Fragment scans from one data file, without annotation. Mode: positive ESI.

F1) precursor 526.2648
-----
62.889(190),
153.089(182),
195.104(270),
195.138(1000),
195.174(802),
196.090(296),
264.926(131),
278.141(155),
312.787(156),
329.929(138),
357.978(147)
-----

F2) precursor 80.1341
-----
53.039(484),
60.078(95),
61.084(653),
62.092(1000),
63.942(197),
69.898(119),
69.966(42)
-----

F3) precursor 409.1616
-----
85.028(85),
95.947(64),
166.945(150),
184.956(87),
194.117(86),
194.162(66),
195.104(150),
195.137(473),
195.174(1000),
294.116(62),
409.161(592)
-----

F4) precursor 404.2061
-----
68.995(561),
93.968(39),
105.070(150),
121.065(43),
163.016(109),
189.990(39),
193.929(40),
194.118(163),
195.104(215),
195.137(663),
195.175(1000),
196.089(126),
381.682(40),
392.464(43)
-----

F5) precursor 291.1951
-----
55.055(237),
67.054(617),
79.054(674),
81.070(626),
91.054(781),
93.070(425),
95.049(518),
105.070(266),
135.080(602),
161.096(431),
163.076(1000),
195.138(865),
195.174(899),
291.192(879)
-----

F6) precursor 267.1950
-----
57.016(31),
59.031(1000),
61.011(428),
62.990(49),
75.026(522),
77.005(51),
77.042(888),
79.021(148),
93.037(313),
95.016(33),
95.032(29),
100.058(29),
151.036(65),
195.174(39)
-----

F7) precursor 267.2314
-----
57.016(33),
59.031(1000),
61.011(438),
62.990(48),
75.026(495),
77.006(44),
77.042(905),
79.021(147),
81.070(31),
93.037(322),
95.016(31),
95.086(41),
100.058(35),
151.036(64)
-----

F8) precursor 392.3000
-----
67.054(42),
149.024(116),
150.027(42),
172.973(74),
174.954(273),
176.969(131),
186.953(177),
190.984(718),
192.965(1000),
194.117(215),
194.960(99),
195.104(223),
195.138(762),
195.174(421)
-----

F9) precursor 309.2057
-----
59.031(1000),
60.035(138),
61.011(447),
75.026(646),
76.030(61),
77.042(917),
78.045(75),
79.021(157),
93.037(364),
151.035(41),
171.042(57),
195.138(71),
195.175(80),
286.074(171)
-----

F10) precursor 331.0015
-----
98.984(1000),
100.989(21),
195.138(110),
195.174(50)
-----

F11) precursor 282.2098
-----
67.950(27),
85.028(47),
103.039(95),
165.131(1000),
187.169(23),
195.049(43),
195.086(79),
196.008(265),
196.045(641)
-----

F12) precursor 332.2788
-----
67.978(29),
68.946(458),
69.070(32),
81.070(101),
91.054(40),
93.070(30),
98.984(1000),
143.970(27),
194.117(260),
195.104(166),
195.137(461),
195.174(333),
196.091(53),
230.045(235)
-----

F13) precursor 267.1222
-----
59.031(1000),
61.011(408),
62.990(48),
75.026(513),
77.005(50),
77.042(833),
79.021(129),
93.037(290),
95.032(32),
100.058(37),
119.049(37),
151.035(69),
171.041(31),
195.175(34)
-----

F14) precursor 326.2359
-----
98.984(1000),
195.087(25),
196.008(47),
196.045(134)
-----

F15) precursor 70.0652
-----
68.049(24),
70.065(1000)
-----

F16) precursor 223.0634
-----
68.967(38),
73.047(272),
91.058(145),
151.024(74),
153.003(29),
169.035(84),
171.014(24),
191.001(69),
196.975(108),
198.991(21),
207.032(107),
209.012(1000),
214.985(81),
223.064(120)
-----

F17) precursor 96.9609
-----
55.935(1000),
56.942(406),
72.937(227),
90.948(65)
-----

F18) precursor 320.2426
-----
81.070(347),
83.085(265),
194.117(520),
195.104(405),
195.138(1000),
195.174(534)
-----

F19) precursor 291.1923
-----
69.061(1000),
90.886(50),
180.888(67),
194.117(133),
195.104(113),
195.138(265),
195.174(72),
208.808(50),
226.891(82),
291.196(52)
-----

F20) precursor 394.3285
-----
68.056(43),
69.070(43),
93.037(49),
105.947(41),
194.117(149),
195.137(148),
195.174(172),
394.328(1000)
-----

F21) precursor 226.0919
-----
80.945(108),
82.942(63),
116.966(92),
118.963(231),
132.978(224),
158.994(63),
188.896(71),
195.013(61),
195.048(80),
195.087(120),
196.009(83),
196.045(1000),
216.890(105)
-----

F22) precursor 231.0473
-----
60.043(21),
194.049(58),
194.940(23),
195.049(48),
195.087(171),
196.009(327),
196.045(1000),
231.047(166)
-----

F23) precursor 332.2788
-----
69.019(979),
69.025(1000),
71.085(67),
98.984(978),
165.050(61),
194.117(705),
195.104(248),
195.138(226),
195.173(97),
195.911(60),
196.090(73),
230.046(344)
-----

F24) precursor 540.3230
-----
69.045(56),
73.029(45),
75.026(193),
93.036(108),
194.117(101),
195.137(124),
195.174(53),
255.099(54),
266.081(111),
282.111(112),
408.251(115),
424.284(1000),
444.290(154),
454.273(81)
-----

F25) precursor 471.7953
-----
72.027(138),
194.116(260),
195.104(212),
195.138(1000),
195.175(533),
196.091(135),
463.390(135)
-----

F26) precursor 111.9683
-----
70.942(93),
71.929(66),
71.940(51),
72.937(1000),
88.952(24),
90.948(277)
-----

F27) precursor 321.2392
-----
81.070(251),
83.085(192),
194.117(376),
195.104(293),
195.138(724),
195.174(386),
321.238(1000)
-----

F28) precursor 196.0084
-----
58.065(36),
59.073(26),
80.945(116),
98.955(62),
112.971(42),
116.966(365),
130.982(1000),
142.982(32),
144.997(71),
156.997(22),
171.013(43),
190.925(25)
-----

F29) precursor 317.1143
-----
75.026(109),
93.037(60),
137.008(99),
153.003(250),
155.019(384),
167.019(80),
169.035(167),
171.014(1000),
185.030(833),
194.117(24),
194.973(25),
195.104(27),
195.122(163),
195.138(24)
-----

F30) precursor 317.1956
-----
69.034(105),
75.026(113),
93.036(61),
137.009(100),
151.024(22),
153.003(260),
155.019(361),
167.019(82),
169.035(150),
171.014(1000),
185.030(819),
195.122(118),
221.102(26),
317.196(287)
-----

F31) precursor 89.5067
-----
55.935(65),
57.935(86),
72.937(505),
77.999(116),
87.004(1000),
88.004(26)
-----

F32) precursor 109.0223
-----
50.878(138),
67.935(1000),
70.026(129),
70.076(673),
83.723(89),
84.306(85),
85.661(139),
93.849(127),
94.237(89),
106.183(124)
-----

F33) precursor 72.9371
-----
53.039(32),
55.055(1000),
55.935(76),
58.042(45),
61.011(32),
68.957(70),
69.183(45),
69.850(29),
69.947(26),
71.029(71),
72.937(532)
-----

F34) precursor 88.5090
-----
55.935(95),
70.942(48),
72.937(687),
74.998(91),
77.999(114),
84.003(23),
86.006(71),
87.004(1000)
-----

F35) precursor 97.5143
-----
55.935(163),
56.943(1000),
57.935(395),
68.977(65),
68.992(60),
69.066(28),
69.909(37),
69.965(33),
72.937(406),
90.947(33)
-----

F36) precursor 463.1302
-----
73.017(43),
73.047(72),
91.057(208),
188.074(40),
194.117(438),
195.071(53),
195.123(1000),
225.042(765),
227.021(63),
266.999(89),
283.030(46),
299.059(51),
321.122(625),
417.256(42)
-----

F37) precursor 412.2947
-----
68.979(399),
68.997(405),
75.026(60),
81.070(25),
93.036(26),
194.117(244),
195.105(40),
195.122(163),
195.174(74),
339.802(24),
350.126(26),
376.319(1000),
377.324(26),
378.293(27)
-----

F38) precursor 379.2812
-----
73.047(276),
78.112(168),
128.062(166),
147.065(780),
194.117(1000),
195.138(172),
195.994(177),
343.376(175)
-----

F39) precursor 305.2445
-----
61.897(312),
70.984(541),
116.854(336),
138.039(351),
163.082(317),
174.019(349),
194.117(1000),
305.246(379)
-----

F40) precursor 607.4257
-----
55.935(1000),
72.937(499),
73.945(127),
90.948(486),
113.976(589),
127.992(400),
129.971(208),
131.987(695),
142.007(243),
159.981(278),
173.996(124),
188.013(361),
194.117(150),
329.177(257)
-----

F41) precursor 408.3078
-----
81.019(542),
89.060(357),
92.964(304),
169.190(272),
176.811(297),
194.118(1000),
195.105(485),
195.174(363),
353.797(311)
-----

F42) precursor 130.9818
-----
87.055(33),
90.055(1000)
-----

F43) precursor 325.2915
-----
57.070(71),
59.032(52),
75.026(692),
77.042(42),
93.037(1000),
116.053(35),
186.222(107),
195.123(25),
325.291(32)
-----

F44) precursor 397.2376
-----
55.935(377),
56.942(184),
66.942(41),
69.056(545),
72.937(162),
113.963(598),
127.992(44),
131.974(123),
131.986(98),
159.969(167),
194.117(393),
195.071(59),
195.122(301),
397.237(1000)
-----

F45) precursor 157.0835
-----
57.070(436),
102.091(1000),
116.107(20),
157.083(47)
-----

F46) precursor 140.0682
-----
54.947(122),
55.946(243),
57.935(573),
67.935(31),
70.942(64),
74.096(127),
81.070(34),
96.971(47),
98.961(27),
111.968(224),
116.972(1000),
117.945(103),
118.967(22),
140.068(64)
-----

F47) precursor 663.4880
-----
55.935(1000),
72.937(422),
90.948(356),
113.976(512),
127.992(426),
129.971(227),
131.987(610),
142.008(213),
151.977(190),
159.982(212),
188.013(322),
327.077(209),
357.208(278),
495.264(230)
-----

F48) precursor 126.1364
-----
55.935(75),
61.092(36),
62.028(49),
62.089(267),
66.908(48),
77.066(42),
80.945(1000),
98.955(238),
105.963(34),
111.106(33),
111.901(37),
115.970(91),
116.966(997),
117.929(44)
-----

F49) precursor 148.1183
-----
65.039(1000),
69.928(50),
78.950(41),
79.949(81),
93.033(85),
105.033(34),
111.044(102),
114.970(77),
115.970(118),
121.028(558),
121.039(291),
138.986(21)
-----

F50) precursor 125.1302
-----
50.073(68),
61.092(395),
62.089(1000),
64.970(85),
70.041(23),
79.948(22),
113.054(89)
-----

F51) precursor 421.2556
-----
69.960(180),
144.011(140),
152.060(67),
170.071(58),
193.930(85),
194.050(118),
194.117(248),
195.139(65),
195.913(130),
195.997(299),
196.045(1000),
206.131(183),
213.922(143),
214.182(61)
-----

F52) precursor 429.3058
-----
69.957(302),
152.061(352),
170.071(114),
193.930(117),
194.049(121),
194.116(330),
194.939(112),
194.958(111),
195.912(159),
195.929(101),
195.997(559),
196.045(1000),
196.169(81),
213.921(115)
-----

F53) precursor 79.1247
-----
60.075(39),
61.092(74),
62.089(356),
62.098(1000)
-----

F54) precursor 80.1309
-----
58.070(45),
60.075(100),
61.081(28),
61.092(118),
62.089(1000),
63.092(210)
-----

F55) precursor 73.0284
-----
54.042(31),
55.055(152),
56.058(1000),
57.053(67),
58.061(266),
61.011(82),
62.990(34),
69.693(57),
73.028(97)
-----

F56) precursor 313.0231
-----
69.958(180),
114.971(455),
115.970(184),
140.986(1000),
141.985(391),
168.982(322),
186.992(679),
187.991(651),
193.931(142),
194.940(148),
194.959(127),
195.121(110),
195.996(645),
214.006(144)
-----

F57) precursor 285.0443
-----
57.907(89),
101.063(90),
116.966(624),
142.981(570),
185.029(169),
194.116(419),
194.939(251),
194.958(118),
195.138(201),
195.912(116),
195.997(1000),
196.044(232),
213.923(136),
248.756(88)
-----

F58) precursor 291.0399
-----
69.957(558),
141.003(518),
180.887(144),
191.973(146),
193.928(146),
194.116(560),
194.939(256),
194.958(200),
195.104(181),
195.137(131),
195.996(1000),
196.045(232),
196.170(172),
226.893(194)
-----

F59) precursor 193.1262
-----
81.070(33),
85.029(1000),
91.054(28),
107.049(31),
116.966(52),
119.926(80),
121.942(27),
135.044(127),
147.121(27),
149.938(65),
170.914(105),
175.916(153),
188.925(196),
193.127(120)
-----

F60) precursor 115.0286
-----
69.010(39),
70.065(78),
71.026(1000),
97.005(718),
115.029(993)
-----
